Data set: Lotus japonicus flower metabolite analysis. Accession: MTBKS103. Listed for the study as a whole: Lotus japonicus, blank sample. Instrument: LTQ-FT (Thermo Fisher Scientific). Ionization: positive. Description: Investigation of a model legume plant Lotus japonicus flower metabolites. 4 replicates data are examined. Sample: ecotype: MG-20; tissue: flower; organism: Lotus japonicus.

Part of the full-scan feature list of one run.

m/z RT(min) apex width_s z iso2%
1191.332 34.17 8.1e4 12 - -
1190.269 34.17 2.1e4 11 1 -
614.139 34.20 2.6e4 14 2 -
1211.307 34.21 1.5e5 15 - -
1213.313 34.21 3.8e4 15 1 -
911.217 34.21 3.6e4 12 - -
1206.292 34.21 2.6e4 12 - -
961.328 34.24 2.4e4 7 - -
618.151 34.24 2.2e4 18 - -
350.144 34.26 4.3e4 10 1 -
813.244 34.32 6.0e4 8 1 12
294.263 34.39 2.1e4 26 - -
843.255 34.47 2.4e4 10 1 -
1238.341 34.50 8.6e4 7 1 24
633.143 34.50 7.8e4 8 1 -
1243.296 34.50 4.2e4 6 1 23
611.161 34.52 6.1e5 18 1 -
625.176 34.53 4.0e4 9 1 -
1222.347 34.55 6.1e4 15 1 -
1228.306 34.55 2.4e4 17 1 -
595.166 34.59 6.0e5 12 1 5
595.151 34.59 7.6e4 12 1 -
617.148 34.59 2.9e4 14 1 -
741.223 34.59 2.2e4 8 1 -
1189.325 34.61 4.4e5 9 1 25
1211.307 34.61 4.3e4 10 1 23
1227.302 34.66 4.5e4 16 - -
1205.320 34.67 9.8e4 14 1 18
613.166 34.67 3.0e4 19 - -
1243.296 34.70 2.2e4 6 - -
374.144 34.80 3.8e4 10 1 -
786.302 34.89 3.5e4 10 1 10
741.223 34.95 3.8e4 8 1 8
565.155 35.11 3.9e5 10 1 4
1146.329 35.13 5.7e4 8 1 23
587.137 35.13 3.7e4 11 - -
1129.303 35.13 3.6e4 8 1 18
1151.284 35.13 3.6e4 8 1 21
599.197 35.18 2.2e5 10 1 5
1214.414 35.19 2.4e4 7 1 -
621.179 35.23 2.4e4 10 - -
540.244 35.24 3.2e4 10 1 -
492.244 35.37 5.4e4 9 1 -
294.263 35.37 2.2e4 91 - -
538.228 35.42 1.6e5 10 1 4
503.191 35.42 3.0e4 10 1 -
1058.422 35.42 2.4e4 8 1 24
741.223 35.56 1.8e5 9 1 9
763.205 35.56 2.4e4 9 1 -
327.107 35.62 2.2e4 13 1 -
565.155 35.69 2.2e4 11 1 -
681.166 35.87 1.2e5 9 1 6
426.233 35.87 3.4e4 9 1 -
495.103 36.10 3.6e4 3 - -
495.103 36.17 1.0e5 5 - -
1012.203 36.18 1.1e5 14 - -
761.641 36.18 3.2e4 14 2 -
989.181 36.20 1.1e5 12 1 16
1008.190 36.21 5.0e4 10 2 -
1255.246 36.21 4.8e4 7 2 -
989.218 36.23 8.6e5 12 1 15
1483.329 36.23 3.5e4 10 1 41
495.113 36.24 1.3e6 13 1 2
1011.199 36.24 2.5e5 14 - -
1011.162 36.24 3.2e4 13 - -
761.140 36.26 4.6e4 10 - -
1013.205 36.26 4.3e4 15 1 -
514.087 36.26 2.8e4 7 - -
333.060 36.26 2.7e4 8 - -
497.120 36.29 2.5e4 6 - -
827.260 36.32 6.9e4 11 1 13
858.274 36.32 2.5e4 8 - -
517.095 36.45 6.2e4 36 1 -
761.140 36.46 3.6e4 9 - -
1255.246 36.48 2.4e4 9 2 -
1008.191 36.49 3.5e4 9 2 -
1483.329 36.51 5.7e4 6 1 40
1006.244 36.52 3.2e4 11 1 19
857.270 36.56 4.9e4 11 - -
444.223 36.57 2.6e4 13 - -
848.282 36.62 5.1e4 9 1 -
853.237 36.62 3.3e4 9 1 -
354.176 36.63 1.3e5 10 1 -
354.171 36.63 2.3e4 9 1 -
690.318 36.65 1.2e5 8 1 8
695.273 36.67 3.3e4 7 - -
359.131 36.67 2.0e4 11 - -
674.265 36.85 2.4e4 9 1 -
1065.248 37.01 4.8e4 7 1 -
1179.316 37.01 3.1e4 5 1 -
433.113 37.02 2.5e4 12 - -
1060.292 37.02 2.3e4 7 1 -
579.171 37.04 1.1e6 13 1 4
1157.334 37.04 2.1e5 9 1 24
1043.223 37.05 4.8e4 17 - -
303.049 37.16 2.5e4 8 - -
1043.265 37.18 3.6e5 18 1 21
1044.226 37.20 2.4e4 17 1 -
929.197 37.26 2.4e5 25 1 -
721.234 37.27 3.1e4 7 1 -
1203.341 37.27 2.7e4 7 1 -
756.271 37.29 4.1e4 7 1 -
303.050 37.32 2.3e4 13 - -
931.203 37.34 4.3e4 23 - -
1413.273 37.35 2.1e4 9 - -
1393.297 37.37 9.0e4 14 1 -
465.103 37.38 1.2e6 28 1 2
466.112 37.40 2.1e4 14 - -
1395.303 37.43 3.2e4 13 1 -
716.625 37.44 2.6e4 11 - -
1410.323 37.46 4.1e4 16 1 30
948.170 37.48 3.5e4 9 2 -
951.179 37.49 1.4e5 22 1 15
946.224 37.49 5.4e4 17 1 22
716.124 37.49 3.3e4 11 1 -
1180.220 37.49 2.6e4 15 2 -
487.085 37.57 4.2e4 15 - -
1138.267 37.80 5.0e4 10 1 22
1159.187 37.82 1.0e5 13 1 25
720.127 37.82 5.7e4 10 2 -
583.106 37.82 4.0e4 15 - -
580.097 37.82 2.8e4 13 2 -
895.101 37.82 2.1e4 15 1 -
579.154 37.83 4.0e4 11 1 -
1175.160 37.83 2.3e4 11 1 26
298.092 37.83 2.1e4 11 1 -
654.239 37.90 2.5e4 12 - -
667.297 37.90 2.1e4 10 1 -
538.228 37.94 4.6e4 9 1 -
818.286 37.98 6.4e4 11 1 -
879.128 38.07 5.6e4 14 - -
863.164 38.07 2.7e4 10 1 -
298.091 38.07 2.6e4 7 - -
858.208 38.09 2.1e5 9 1 15
578.150 38.12 3.0e5 9 1 4
880.132 38.13 2.2e4 29 - -
863.257 38.15 6.6e4 11 1 15
841.276 38.16 3.9e5 13 1 12
858.302 38.16 2.4e4 13 1 -
1077.182 38.20 3.3e4 6 1 -
1341.371 38.21 2.9e4 7 1 -
1336.415 38.24 5.7e4 9 1 32
479.118 38.27 7.9e5 10 1 2
974.255 38.27 4.2e5 8 1 18
501.100 38.27 7.7e4 14 1 -
1452.370 38.27 2.9e4 8 1 44
979.211 38.29 2.0e5 9 1 17
957.228 38.29 4.2e4 8 1 -
737.147 38.30 2.1e4 7 2 -
490.228 38.51 7.7e4 9 1 -
667.297 38.64 2.2e5 10 1 6
689.279 38.66 3.6e4 10 1 11
624.229 38.68 2.7e5 10 1 7
629.184 38.68 3.0e4 9 1 -
373.222 38.68 2.5e4 8 - -
1230.424 38.69 4.0e4 8 1 39
589.192 38.72 7.0e4 11 1 -
1088.324 38.74 8.5e4 8 1 16
1093.279 38.75 3.4e4 8 1 -
1071.297 38.75 3.3e4 8 1 19
929.197 38.79 1.3e5 9 1 17
946.224 38.79 1.2e5 9 1 16
536.234 38.79 3.7e4 10 - -
465.103 38.80 5.1e5 11 1 2
951.179 38.80 1.0e5 9 1 -
465.094 38.80 6.4e4 12 1 16
1410.323 38.80 4.4e4 8 1 31
487.085 38.88 3.9e4 15 - -
811.169 39.09 3.3e4 9 1 -
806.214 39.09 2.6e4 9 1 -
957.228 39.11 2.3e4 8 - -
479.118 39.12 5.3e5 9 1 2
979.210 39.12 9.8e4 8 1 18
667.297 39.12 8.5e4 8 1 -
974.255 39.14 7.9e4 8 1 19
501.100 39.14 5.3e4 9 1 -
638.172 39.14 2.2e4 11 - -
866.271 39.16 2.6e4 7 1 -
449.100 39.19 2.7e4 4 - -
949.200 39.20 6.7e4 7 1 -
944.245 39.22 8.2e4 7 1 15
388.160 39.22 7.0e4 11 1 -
836.260 39.23 3.2e4 8 1 -
449.113 39.27 5.8e4 7 - -
897.208 39.28 3.8e4 9 1 -
449.108 39.30 7.6e5 10 1 2
914.234 39.30 4.0e5 8 1 13
919.189 39.30 2.0e5 9 1 16
471.090 39.34 5.5e4 13 - -
853.276 39.36 3.8e4 9 1 -
746.307 39.44 5.6e4 9 1 -
366.176 39.54 4.2e4 10 1 -
800.260 39.58 3.0e4 8 1 -
891.158 39.60 1.1e5 17 1 -
869.176 39.63 1.5e5 12 1 -
1321.294 39.63 4.0e4 12 1 -
886.172 39.63 2.8e4 14 - -
1303.263 39.65 2.8e4 12 1 30
435.085 39.66 8.6e4 14 1 -
893.163 39.66 2.1e4 13 - -
435.092 39.68 6.3e5 14 1 1
871.183 39.68 2.1e4 12 - -
886.203 39.69 2.1e5 14 1 15
1320.290 39.69 5.8e4 12 - -
671.108 39.69 2.6e4 11 - -
888.150 39.69 2.2e4 12 2 -
457.074 39.76 3.0e4 21 - -
644.312 39.77 4.5e4 9 1 -
479.118 39.82 3.7e4 10 1 -
698.323 39.90 3.2e4 22 1 -
916.180 40.10 2.3e4 7 2 -
914.234 40.11 1.8e5 9 1 19
919.189 40.11 1.5e5 10 1 13
897.208 40.11 3.4e4 9 1 -
449.108 40.12 5.5e5 11 1 2
449.100 40.12 7.5e4 11 1 -
471.090 40.12 4.7e4 15 1 -
692.131 40.12 3.4e4 8 2 -
997.310 40.16 2.5e4 12 1 -
850.427 40.30 2.8e4 9 1 -
479.118 40.42 7.7e4 8 1 -
1100.335 40.50 3.1e4 12 - -
692.633 40.51 2.4e4 13 2 -
915.237 40.51 2.2e4 14 - -
449.108 40.53 9.9e5 11 1 2
595.166 40.53 3.0e4 9 1 -
303.050 40.53 2.8e4 12 - -
897.208 40.54 1.9e5 12 1 15
1345.311 40.54 8.6e4 12 1 27
1362.338 40.54 3.0e4 12 1 38
914.234 40.56 4.5e4 14 - -
916.180 40.56 3.4e4 9 2 -
1140.232 40.56 2.9e4 8 2 -
692.131 40.59 3.6e4 12 - -
919.189 40.61 9.0e4 15 1 -
471.090 40.67 2.2e4 22 - -
449.108 41.02 1.8e5 10 1 2
914.234 41.02 2.8e4 9 1 -
471.090 41.02 2.7e4 10 1 -
919.189 41.02 2.6e4 8 1 -
449.100 41.02 2.5e4 11 1 -
642.203 41.10 2.9e4 8 1 -
787.208 41.18 2.2e4 9 1 -
652.224 41.29 4.1e4 10 1 -
570.312 41.34 3.2e4 9 1 -
667.297 41.34 2.3e4 11 1 -
629.230 41.59 3.1e4 10 1 -
980.417 41.62 2.1e4 8 1 -
570.239 41.79 3.3e4 9 1 -
718.385 41.79 2.8e4 9 1 -
698.323 41.81 2.7e4 9 1 -
420.101 41.97 3.7e4 11 - -
441.079 41.97 2.7e4 12 1 -
419.090 41.97 2.6e4 11 1 -
859.169 41.98 4.3e4 9 1 -
854.213 42.00 4.9e4 8 1 -
419.097 42.02 1.8e5 11 1 -
770.344 42.17 2.4e4 8 1 -
419.264 42.38 5.2e4 11 1 -
667.297 42.40 4.2e4 10 1 9
441.246 42.40 3.6e4 10 1 -
1353.633 43.01 5.5e4 10 1 30
463.123 43.06 3.3e4 9 1 -
459.222 43.07 2.1e4 10 - -
1267.596 43.19 3.5e4 10 1 27
436.291 43.24 2.3e4 10 - -
804.385 43.27 6.8e4 10 1 13
510.160 43.28 1.4e5 10 1 3
1002.286 43.28 4.7e4 8 1 -
331.081 43.28 3.9e4 10 1 -
515.116 43.28 3.2e4 9 1 -
493.134 43.28 2.4e4 9 1 -
1253.616 43.33 1.0e5 13 1 34
972.275 43.33 7.9e4 9 1 13
480.150 43.36 1.3e5 11 1 -
942.265 43.36 4.1e4 8 1 24
482.259 43.38 5.6e4 9 1 -
1121.574 43.40 2.8e4 10 1 20
665.282 43.98 2.2e4 11 - -
433.113 44.01 2.0e5 12 1 2
433.105 44.01 2.8e4 10 1 -
887.200 44.01 2.3e4 8 1 -
1227.469 44.24 3.2e4 9 1 24
542.353 44.26 5.5e4 9 1 -
1244.495 44.26 2.3e4 10 1 23
507.316 44.26 2.1e4 8 1 -
1135.553 44.33 2.3e4 10 1 23
1121.573 44.39 2.7e4 11 1 20
1128.392 44.48 3.6e4 29 1 24
980.375 44.77 3.3e4 10 1 18
1254.648 44.90 2.8e4 8 1 23
1091.563 45.10 2.8e4 12 1 20
631.798 45.32 1.0e5 13 - -
1323.622 45.33 5.7e4 9 1 34
1270.098 45.33 4.1e4 9 2 -
650.771 45.33 2.3e4 12 - -
1261.584 45.35 8.9e5 13 1 26
1279.112 45.35 5.8e4 10 2 -
631.296 45.36 2.0e5 12 1 -
1283.566 45.38 9.2e4 13 1 29
650.270 45.38 4.3e4 11 1 -
1281.591 45.38 2.5e4 10 - -
1262.086 45.39 4.9e4 10 1 -
953.473 45.39 2.8e4 11 1 -
1278.611 45.41 7.2e4 10 1 26
651.302 45.41 2.1e4 9 - -
1247.570 45.51 4.0e4 8 1 30
600.359 45.52 3.8e4 9 1 -
1247.570 45.84 2.8e4 9 1 28
932.317 46.02 4.8e4 10 1 13
628.354 46.05 5.5e4 8 1 -
1115.527 46.22 2.1e4 18 1 25
1251.601 46.25 1.7e5 10 1 27
525.327 46.30 6.4e4 10 1 -
542.353 46.30 2.3e4 10 1 -
680.312 46.45 3.2e4 10 1 -
651.302 46.46 1.4e5 11 1 8
673.284 46.46 2.3e4 10 1 -
1245.590 46.57 3.0e4 9 1 31
1245.590 46.94 3.6e4 9 1 28
730.349 46.98 3.0e4 10 1 8
680.312 47.28 4.8e4 9 1 -
525.327 47.30 2.4e4 10 - -
468.317 47.47 3.5e4 9 1 -
1337.639 47.50 5.2e4 13 1 29
840.328 47.63 2.5e4 10 1 -
744.401 48.47 2.4e4 9 1 -
752.333 48.88 3.9e4 15 1 12
986.406 49.17 4.2e4 9 1 14
633.292 49.22 4.2e4 12 1 -
537.291 49.26 2.1e4 10 1 -
554.317 49.27 8.4e4 9 1 -
362.134 49.49 4.1e4 11 1 -
973.499 49.89 4.6e4 9 1 17
488.176 49.89 2.2e4 10 1 -
